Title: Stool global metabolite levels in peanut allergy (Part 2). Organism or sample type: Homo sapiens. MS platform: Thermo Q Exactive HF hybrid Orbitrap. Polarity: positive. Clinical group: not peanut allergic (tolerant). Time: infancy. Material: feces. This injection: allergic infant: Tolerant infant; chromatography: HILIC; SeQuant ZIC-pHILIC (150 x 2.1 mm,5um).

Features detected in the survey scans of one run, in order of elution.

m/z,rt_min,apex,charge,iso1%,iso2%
282.1024,8.66,9.9e4,-,-,-
302.2059,8.66,9.1e4,-,-,-
186.0767,8.68,6.8e5,1,8,-
220.1188,8.68,3.7e5,-,-,-
225.1154,8.68,3.3e5,1,20,-
102.0557,8.68,2.7e5,-,-,-
194.1031,8.68,2.6e5,-,-,-
304.1739,8.68,2.5e5,1,12,-
133.1058,8.68,2.0e5,-,-,-
163.1335,8.68,1.9e5,-,-,-
175.0231,8.68,1.9e5,-,-,-
162.1128,8.68,1.8e5,-,-,-
180.0867,8.68,1.7e5,-,-,-
247.0736,8.68,1.7e5,-,-,-
275.1251,8.68,1.5e5,-,-,-
247.0972,8.68,1.5e5,-,-,-
194.0491,8.68,1.3e5,-,-,-
179.1047,8.68,1.2e5,-,-,-
329.0823,8.68,9.8e4,-,-,-
103.1236,8.68,9.2e4,-,-,-
267.0573,8.68,9.1e4,-,-,-
168.0661,8.70,6.3e5,-,-,-
217.1184,8.70,6.0e5,1,7,-
191.1031,8.70,5.6e5,1,10,-
205.1188,8.70,5.4e5,-,-,-
203.1029,8.70,4.8e5,1,8,-
171.1133,8.70,4.1e5,-,-,-
139.0183,8.70,3.5e5,-,-,-
234.0759,8.70,3.1e5,-,-,-
190.0828,8.70,2.9e5,-,-,-
158.0453,8.70,2.2e5,-,-,-
166.0869,8.70,2.1e5,-,-,-
247.0761,8.70,1.7e5,-,-,-
221.1143,8.70,1.6e5,-,-,-
261.1433,8.70,1.6e5,-,-,-
173.0563,8.70,1.4e5,-,-,-
221.0912,8.70,1.3e5,-,-,-
162.1131,8.70,1.3e5,-,-,-
128.0540,8.70,1.1e5,-,-,-
329.0788,8.70,1.0e5,-,-,-
272.1225,8.70,1.0e5,-,-,-
197.0047,8.70,9.2e4,-,-,-
159.0769,8.73,6.6e5,-,-,-
234.0781,8.73,4.2e5,-,-,-
169.0977,8.73,3.2e5,-,-,-
182.0677,8.73,2.6e5,-,-,-
304.1770,8.73,2.3e5,1,13,-
275.1223,8.73,1.6e5,-,-,-
188.0926,8.73,1.5e5,-,-,-
423.2141,8.73,1.2e5,1,15,-
257.1313,8.73,1.0e5,-,-,-
332.1689,8.73,1.0e5,-,-,-
291.1055,8.73,9.7e4,-,-,-
104.0905,8.76,2.2e5,-,-,-
197.0540,8.76,1.1e5,-,-,-
188.1282,8.76,8.6e4,-,-,-
104.0519,8.78,6.4e5,-,-,-
104.0897,8.78,4.3e5,-,-,-
176.0923,8.78,4.1e5,-,-,-
118.0504,8.78,2.4e5,-,-,-
129.1029,8.78,2.2e5,-,-,-
225.0855,8.78,1.2e5,-,-,-
449.2350,8.78,1.0e5,1,41,-
203.1391,8.80,5.1e5,-,-,-
100.0399,8.80,4.0e5,-,-,-
180.0867,8.80,2.7e5,-,-,-
152.0573,8.80,2.2e5,-,-,-
139.0507,8.80,2.2e5,-,-,-
244.0940,8.80,1.9e5,-,-,-
234.0962,8.80,1.5e5,-,-,-
217.0693,8.80,1.3e5,-,-,-
423.2186,8.80,1.1e5,-,-,-
104.0520,8.82,4.6e5,-,-,-
105.0681,8.82,1.8e5,-,-,-
449.2295,8.82,1.6e5,-,-,-
199.0699,8.82,1.1e5,-,-,-
221.1121,8.82,1.1e5,-,-,-
154.1342,8.82,9.3e4,-,-,-
139.0184,8.84,2.6e5,-,-,-
164.0924,8.84,2.3e5,-,-,-
225.1205,8.84,1.8e5,-,-,-
90.0556,8.84,1.5e5,-,-,-
199.0684,8.84,1.5e5,-,-,-
104.0325,8.84,1.4e5,-,-,-
187.0586,8.84,1.2e5,-,-,-
234.0986,8.84,1.1e5,-,-,-
203.1398,8.86,6.0e5,1,8,-
217.1191,8.86,5.7e5,-,-,-
206.0456,8.86,5.0e5,1,9,-
203.1036,8.86,4.1e5,-,-,-
199.1266,8.86,2.5e5,-,-,-
225.0855,8.86,2.4e5,-,-,-
182.1029,8.86,1.8e5,-,-,-
144.0662,8.86,1.7e5,-,-,-
103.8192,8.86,1.6e5,-,-,-
163.1334,8.86,1.5e5,-,-,-
167.0920,8.86,1.4e5,-,-,-
104.3241,8.86,1.4e5,-,-,-
104.0819,8.89,2.1e5,-,-,-
180.0875,8.89,2.0e5,-,-,-
